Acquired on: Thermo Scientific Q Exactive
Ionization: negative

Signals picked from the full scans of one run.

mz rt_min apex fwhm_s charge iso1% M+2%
545.314 2.46 3.0e5 6 1 35 -
451.378 2.46 2.3e5 2 - - -
501.216 2.46 1.7e5 3 - - -
221.104 2.46 1.4e5 16 - - -
249.150 2.46 1.2e5 5 - - -
475.379 2.46 1.2e5 2 - - -
389.158 2.46 8.9e5 9 1 16 -
83.025 2.46 7.3e5 2 - - -
236.105 2.46 5.5e5 4 1 19 -
356.171 2.46 4.8e5 5 1 28 41
258.153 2.46 4.7e5 5 1 16 -
485.326 2.46 2.7e5 5 - - -
239.165 2.46 2.4e5 4 - - -
187.134 2.46 2.0e5 4 - - -
552.299 2.46 1.9e5 4 - - -
399.184 2.46 1.5e5 6 - - -
365.268 2.46 1.1e5 4 - - -
352.158 2.46 1.1e5 4 - - -
292.127 2.46 1.1e5 4 - - -
220.147 2.47 2.1e5 3 - - -
149.133 2.47 5.9e5 5 1 14 -
225.186 2.47 3.7e5 7 1 22 -
308.119 2.47 1.2e5 5 - - -
133.991 2.48 2.0e5 7 - - -
214.189 2.48 1.5e5 5 - - -
221.154 2.48 7.6e5 5 1 14 -
291.124 2.48 4.8e5 5 - - -
258.991 2.48 2.0e5 6 - - -
173.118 2.48 1.5e5 8 - - -
221.082 2.49 8.4e5 5 1 13 -
328.664 2.49 5.6e5 12 - - -
283.987 2.49 1.9e5 5 - - -
357.101 2.50 4.4e5 6 - - -
314.582 2.50 2.1e5 6 - - -
154.014 2.50 1.5e5 16 - - -
315.196 2.50 7.8e5 6 1 20 -
401.200 2.50 6.0e5 6 1 22 -
194.126 2.50 2.6e5 4 - - -
335.653 2.50 1.3e5 7 - - -
321.243 2.50 1.2e5 8 - - -
655.550 2.50 1.1e5 3 - - -
334.162 2.51 2.6e5 6 2 54 -
532.302 2.51 2.5e5 8 - - -
279.086 2.51 1.5e5 5 - - -
303.066 2.51 1.2e5 5 - - -
183.139 2.51 1.1e5 12 - - -
326.147 2.52 1.4e5 7 - - -
415.179 2.52 1.3e5 8 - - -
531.299 2.52 7.6e5 9 - - -
197.154 2.52 3.1e5 7 - - -
276.029 2.52 2.9e5 5 - - -
293.212 2.52 2.5e5 7 - - -
273.091 2.52 2.1e5 5 2 31 -
270.215 2.52 2.1e5 6 - - -
347.259 2.52 1.1e5 7 - - -
229.144 2.52 1.1e5 6 - - -
327.154 2.53 5.0e5 6 2 46 -
387.238 2.53 4.3e5 6 1 24 -
319.227 2.53 4.3e5 10 1 22 -
135.012 2.53 4.0e5 6 - - -
417.195 2.53 3.7e5 5 1 22 25
313.181 2.53 2.8e5 5 - - -
240.106 2.53 5.4e5 6 - - -
363.666 2.53 1.2e5 5 - - -
134.894 2.54 2.2e5 18 - - -
297.109 2.54 1.7e5 6 - - -
271.207 2.54 1.5e5 5 - - -
297.614 2.54 6.1e5 6 2 41 -
317.212 2.54 3.6e5 10 1 22 -
340.161 2.55 1.5e5 5 - - -
415.143 2.55 1.2e5 5 - - -
329.170 2.55 7.7e5 6 2 38 -
363.165 2.55 2.3e5 5 - - -
230.122 2.55 1.9e5 5 - - -
415.321 2.55 1.8e5 5 - - -
350.175 2.55 1.4e5 7 - - -
594.241 2.56 7.5e5 5 1 32 9
185.154 2.56 7.4e5 6 1 12 -
329.086 2.56 2.4e5 6 - - -
257.176 2.56 2.0e5 6 - - -
799.009 2.56 1.8e5 7 1 30 -
639.299 2.56 1.1e5 4 - - -
274.550 2.56 1.1e5 4 - - -
263.130 2.56 5.6e5 7 2 35 -
255.197 2.56 3.3e5 4 - - -
462.757 2.56 2.0e5 6 2 33 -
361.238 2.56 1.4e5 11 - - -
246.992 2.57 5.8e5 7 1 10 -
274.048 2.58 3.2e5 4 - - -
169.123 2.58 2.6e5 8 - - -
549.103 2.58 1.4e5 4 - - -
331.191 2.58 1.3e5 11 - - -
188.035 2.59 7.6e5 14 1 13 -
295.228 2.59 7.3e5 6 - - -
923.504 2.59 7.2e5 6 1 50 28
274.099 2.59 2.0e5 5 2 36 -
441.337 2.59 1.2e5 4 - - -
473.327 2.59 1.2e5 6 - - -
357.165 2.59 1.1e5 7 - - -
698.289 2.59 1.1e5 9 - - -
296.231 2.60 1.4e5 6 - - -
448.241 2.60 1.2e5 6 2 52 -
138.019 2.61 8.9e5 10 - - -
264.138 2.61 2.6e5 5 - - -
142.917 2.61 3.6e5 9 - - -
140.919 2.61 3.6e5 9 - - -
167.107 2.61 1.5e5 8 - - -
241.181 2.61 1.3e5 7 - - -
347.618 2.61 1.1e5 5 - - -
695.239 2.62 5.9e5 5 1 33 -
333.207 2.62 1.5e5 9 - - -
309.243 2.62 1.3e5 6 - - -
240.064 2.62 1.1e5 6 - - -
253.144 2.62 4.4e5 7 1 15 -
216.106 2.62 2.7e5 5 - - -
209.155 2.62 2.0e5 5 - - -
222.091 2.62 1.8e5 8 - - -
259.075 2.62 1.8e5 7 - - -
150.009 2.62 1.1e5 7 - - -
343.149 2.63 6.9e5 8 2 36 -
225.062 2.63 2.4e5 9 - - -
250.145 2.63 1.7e5 8 - - -
627.520 2.63 1.6e5 6 - - -
282.096 2.63 1.5e5 9 - - -
347.116 2.63 2.3e5 6 - - -
443.247 2.63 2.2e5 9 1 37 -
402.020 2.63 2.1e5 7 - - -
263.165 2.63 1.3e5 12 - - -
387.097 2.63 1.1e5 6 - - -
450.926 2.63 1.1e5 5 - - -
222.023 2.63 1.1e5 9 - - -
531.272 2.64 6.3e5 9 1 34 -
429.337 2.64 2.5e5 4 1 31 -
655.551 2.64 1.8e5 6 1 52 -
364.172 2.64 1.2e5 9 - - -
469.226 2.64 1.6e5 7 - - -
166.040 2.65 6.3e5 7 - - -
283.080 2.65 4.6e5 7 1 17 -
335.223 2.65 1.6e5 11 - - -
159.030 2.66 5.3e5 7 - - -
164.035 2.66 2.0e5 8 - - -
365.117 2.67 3.4e5 6 - - -
265.181 2.67 2.6e5 6 - - -
289.101 2.67 2.4e5 5 - - -
219.175 2.67 1.8e5 8 - - -
342.141 2.67 1.4e5 6 - - -
273.034 2.67 1.3e5 7 - - -
533.289 2.67 1.2e5 7 - - -
311.223 2.67 4.5e5 8 - - -
242.176 2.67 1.4e5 5 - - -
163.076 2.68 4.6e5 5 - - -
367.212 2.68 1.5e5 7 - - -
112.985 2.68 1.4e5 11 - - -
337.669 2.68 1.3e5 3 - - -
336.160 2.69 9.4e5 12 - - -
329.154 2.69 3.6e5 6 - - -
557.281 2.69 2.8e5 9 - - -
227.165 2.69 1.5e5 8 - - -
434.006 2.69 1.4e5 5 - - -
157.087 2.69 1.4e5 9 - - -
269.610 2.69 7.6e5 6 - - -
510.253 2.69 5.0e5 8 - - -
437.239 2.69 2.9e5 5 - - -
433.226 2.69 2.2e5 4 - - -
345.186 2.69 1.9e5 6 - - -
215.092 2.69 1.8e5 4 - - -
74.990 2.69 1.6e5 4 - - -
241.039 2.69 1.2e5 5 - - -
221.154 2.70 6.1e5 5 - - -
529.256 2.70 4.9e5 9 1 32 -
382.195 2.70 3.4e5 5 - - -
357.149 2.70 3.2e5 8 1 26 -
203.094 2.70 2.9e5 5 - - -
260.083 2.70 2.9e5 8 - - -
145.087 2.70 2.8e5 5 - - -
178.844 2.70 2.8e5 10 - - -
119.050 2.70 2.7e5 6 - - -
263.122 2.70 2.2e5 5 - - -
298.046 2.70 1.9e5 4 - - -
141.092 2.70 1.9e5 8 - - -
88.004 2.70 1.8e5 8 - - -
351.164 2.70 1.5e5 3 - - -
204.086 2.70 1.2e5 6 - - -
223.076 2.70 1.2e5 5 - - -
227.129 2.70 1.2e5 6 - - -
639.556 2.70 1.2e5 3 - - -
93.001 2.70 1.1e5 4 - - -
337.168 2.70 3.1e5 8 - - -
560.398 2.70 2.3e5 3 1 30 -
237.092 2.70 2.3e5 5 - - -
180.038 2.70 1.6e5 9 - - -
299.044 2.70 1.3e5 6 - - -
360.168 2.70 1.2e5 3 - - -
515.432 2.71 4.7e5 3 - - -
641.572 2.71 4.6e5 3 1 45 -
336.661 2.71 4.0e5 9 - - -
299.026 2.71 3.2e5 5 - - -
467.242 2.71 2.3e5 5 - - -
283.418 2.71 1.9e5 7 - - -
325.023 2.71 1.8e5 2 - - -
389.076 2.71 1.6e5 3 - - -
173.045 2.71 1.5e5 5 - - -
229.044 2.71 1.3e5 2 - - -
494.258 2.71 1.2e5 13 - - -
167.144 2.71 1.2e5 4 - - -
213.113 2.71 1.1e5 3 - - -
95.952 2.71 8.0e5 2 - - -
361.188 2.71 5.9e5 4 - - -
461.118 2.71 4.9e5 3 1 26 -
300.987 2.71 4.1e5 3 - - -
405.207 2.71 3.3e5 5 - - -
180.842 2.71 2.7e5 9 - - -
270.111 2.71 2.6e5 4 - - -
420.249 2.71 1.8e5 2 - - -
532.368 2.71 1.3e5 2 - - -
86.025 2.71 1.3e5 17 - - -
345.149 2.71 1.2e5 6 - - -
613.540 2.72 8.5e5 10 - - -
463.116 2.72 6.3e5 2 - - -
510.290 2.72 6.2e5 7 - - -
213.149 2.72 5.7e5 4 - - -
301.166 2.72 4.8e5 4 - - -
200.075 2.72 4.5e5 5 - - -
359.165 2.72 3.6e5 4 - - -
501.416 2.72 3.5e5 3 1 35 -
379.015 2.72 2.9e5 9 - - -
359.046 2.72 2.5e5 4 - - -
124.991 2.72 2.3e5 2 - - -
149.060 2.72 2.2e5 3 - - -
637.540 2.72 2.0e5 2 - - -
389.091 2.72 1.7e5 2 - - -
225.092 2.72 1.7e5 6 - - -
237.149 2.72 1.5e5 6 - - -
453.176 2.72 1.4e5 6 - - -
540.226 2.72 1.3e5 4 - - -
373.062 2.72 1.2e5 3 - - -
371.243 2.72 1.1e5 4 - - -
420.296 2.72 8.4e5 8 1 19 -
371.065 2.72 7.0e5 4 - - -
456.168 2.72 6.7e5 3 1 22 -
697.283 2.72 3.3e5 3 - - -
459.332 2.72 3.3e5 4 1 22 -
487.401 2.72 3.1e5 3 - - -
438.294 2.72 2.9e5 4 - - -
477.112 2.72 2.5e5 2 - - -
400.305 2.72 2.5e5 5 - - -
279.160 2.72 2.2e5 7 - - -
241.063 2.72 2.0e5 5 - - -
511.255 2.72 1.7e5 6 - - -
80.965 2.72 1.5e5 5 - - -
120.016 2.72 1.5e5 8 - - -
127.113 2.72 1.3e5 3 - - -
454.171 2.73 5.0e5 6 - - -
514.264 2.73 3.9e5 4 - - -
107.050 2.73 2.6e5 5 - - -
363.165 2.73 2.4e5 6 - - -
224.027 2.73 7.1e5 6 - - -
614.544 2.73 3.7e5 9 - - -
358.304 2.73 2.0e5 6 - - -
279.029 2.73 1.4e5 2 - - -
397.185 2.74 6.4e5 5 1 19 -
309.101 2.74 5.2e5 5 - - -
225.025 2.74 5.1e5 6 - - -
267.090 2.74 4.9e5 22 - - -
329.097 2.74 3.6e5 6 - - -
416.311 2.74 3.1e5 5 - - -
344.157 2.74 2.6e5 4 - - -
243.196 2.74 2.4e5 4 - - -
255.099 2.74 2.2e5 2 - - -
431.338 2.74 2.2e5 7 - - -
259.969 2.74 2.1e5 1 - - -
372.065 2.74 2.0e5 4 - - -
288.113 2.74 1.7e5 4 - - -
715.608 2.74 1.7e5 2 - - -
297.170 2.74 1.6e5 5 - - -
179.035 2.74 8.4e5 8 - - -
511.305 2.74 7.5e5 6 1 35 -
112.955 2.74 6.2e5 8 - - -
401.291 2.74 2.8e5 4 - - -
250.993 2.74 2.7e5 6 - - -
621.400 2.74 2.5e5 4 - - -
463.307 2.74 2.5e5 8 - - -
100.737 2.74 2.3e5 5 - - -
611.247 2.74 2.2e5 4 - - -
180.033 2.74 2.0e5 5 - - -
410.222 2.74 2.0e5 5 - - -
509.289 2.75 9.2e5 9 - - -
496.272 2.75 6.1e5 6 1 33 -
473.383 2.75 4.1e5 5 - - -
76.970 2.75 3.3e5 6 - - -
542.242 2.75 3.0e5 5 - - -
481.256 2.75 3.0e5 4 - - -
561.309 2.75 2.9e5 2 - - -
283.109 2.75 2.6e5 5 - - -
130.944 2.75 2.6e5 3 - - -
79.957 2.75 2.4e5 2 - - -
479.110 2.75 2.3e5 6 - - -
457.227 2.75 2.3e5 2 - - -
335.152 2.75 2.1e5 2 - - -
491.278 2.75 2.1e5 3 - - -
356.158 2.75 2.1e5 2 - - -
633.509 2.75 1.9e5 3 - - -
283.414 2.75 1.8e5 8 - - -
283.987 2.75 1.8e5 3 - - -
181.017 2.75 1.7e5 4 - - -
283.191 2.75 1.7e5 4 - - -
325.184 2.75 8.1e5 5 - - -
357.301 2.75 7.3e5 6 - - -
390.042 2.75 7.0e5 2 - - -
262.620 2.75 5.7e5 8 - - -
223.134 2.75 5.3e5 9 - - -
297.153 2.75 5.3e5 4 1 20 -
172.991 2.75 5.1e5 10 - - -
203.002 2.75 4.9e5 7 - - -
112.971 2.75 2.5e5 3 - - -
188.075 2.75 2.0e5 2 - - -
305.096 2.75 1.8e5 4 - - -
485.384 2.75 1.7e5 2 - - -
392.266 2.76 8.0e5 6 - - -
96.960 2.76 6.1e5 5 - - -
314.975 2.76 5.2e5 8 - - -
349.086 2.76 4.9e5 5 - - -
556.331 2.76 4.1e5 4 - - -
462.295 2.76 3.1e5 5 - - -
122.975 2.76 3.1e5 2 - - -
233.012 2.76 2.8e5 4 - - -
102.027 2.76 2.3e5 2 - - -
140.986 2.76 2.2e5 3 - - -
329.599 2.76 1.9e5 4 - - -
305.119 2.76 1.9e5 2 - - -
230.012 2.76 1.7e5 3 - - -
135.012 2.76 6.7e5 8 - - -
115.920 2.76 5.7e5 22 - - -
509.122 2.76 3.8e5 4 - - -
135.045 2.76 3.1e5 8 - - -
666.534 2.76 2.6e5 2 - - -
258.991 2.76 2.2e5 4 - - -
207.012 2.76 2.2e5 2 - - -
265.148 2.76 2.1e5 2 - - -
294.985 2.76 1.8e5 5 - - -
436.272 2.76 1.8e5 2 - - -
82.954 2.77 7.5e5 9 - - -
695.564 2.77 5.1e5 3 1 45 -
137.024 2.77 5.0e5 5 - - -
246.007 2.77 4.0e5 8 - - -
208.043 2.77 3.3e5 4 - - -
687.578 2.77 3.1e5 5 1 60 -
339.199 2.77 2.6e5 2 - - -
599.246 2.77 2.3e5 3 - - -
124.991 2.77 2.1e5 4 - - -
848.382 2.77 2.1e5 2 1 49 -
483.168 2.77 2.0e5 4 - - -
190.014 2.77 2.0e5 8 - - -
385.049 2.77 7.4e5 4 - - -
250.001 2.77 6.0e5 6 - - -
297.614 2.77 5.7e5 5 2 47 -
424.189 2.77 3.2e5 3 - - -
357.207 2.77 2.7e5 4 - - -
154.014 2.77 2.5e5 2 - - -
548.296 2.77 2.2e5 2 - - -
298.046 2.77 1.8e5 7 - - -
391.049 2.77 1.5e5 3 - - -
326.187 2.77 1.5e5 5 - - -
694.565 2.77 1.3e5 3 - - -
93.034 2.78 7.5e5 3 - - -
667.531 2.78 6.7e5 4 1 48 -
530.278 2.78 6.7e5 4 - - -
585.509 2.78 5.4e5 10 1 46 -
116.928 2.78 3.8e5 8 - - -
652.294 2.78 2.8e5 4 - - -
133.991 2.78 2.8e5 3 - - -
243.992 2.78 2.7e5 2 - - -
136.991 2.78 2.7e5 6 - - -
423.686 2.78 2.5e5 5 - - -
616.223 2.78 2.3e5 3 - - -
280.116 2.78 1.9e5 2 - - -
97.450 2.78 1.7e5 3 - - -
372.275 2.78 5.9e5 7 1 34 -
373.259 2.78 4.6e5 7 - - -
78.941 2.78 4.0e5 6 - - -
376.270 2.78 3.9e5 6 - - -
659.547 2.78 3.7e5 5 1 57 -
531.299 2.78 1.8e5 2 - - -
262.002 2.78 1.1e5 3 - - -
417.058 2.79 6.3e5 2 1 39 -
547.294 2.79 4.0e5 6 - - -
429.196 2.79 3.4e5 6 - - -
298.246 2.79 1.4e5 3 - - -
451.205 2.80 4.3e5 4 - - -
156.963 2.80 2.8e5 7 - - -
135.045 2.80 2.2e5 2 - - -
433.225 2.80 1.4e5 7 - - -
255.099 2.81 1.9e5 3 - - -
80.965 2.81 1.6e5 4 - - -
297.243 2.81 4.7e5 6 - - -
415.139 2.81 2.4e5 6 - - -
165.055 2.81 1.9e5 5 - - -
192.021 2.81 1.5e5 4 - - -
179.038 2.82 8.5e5 36 - - -
417.603 2.82 4.8e5 3 - - -
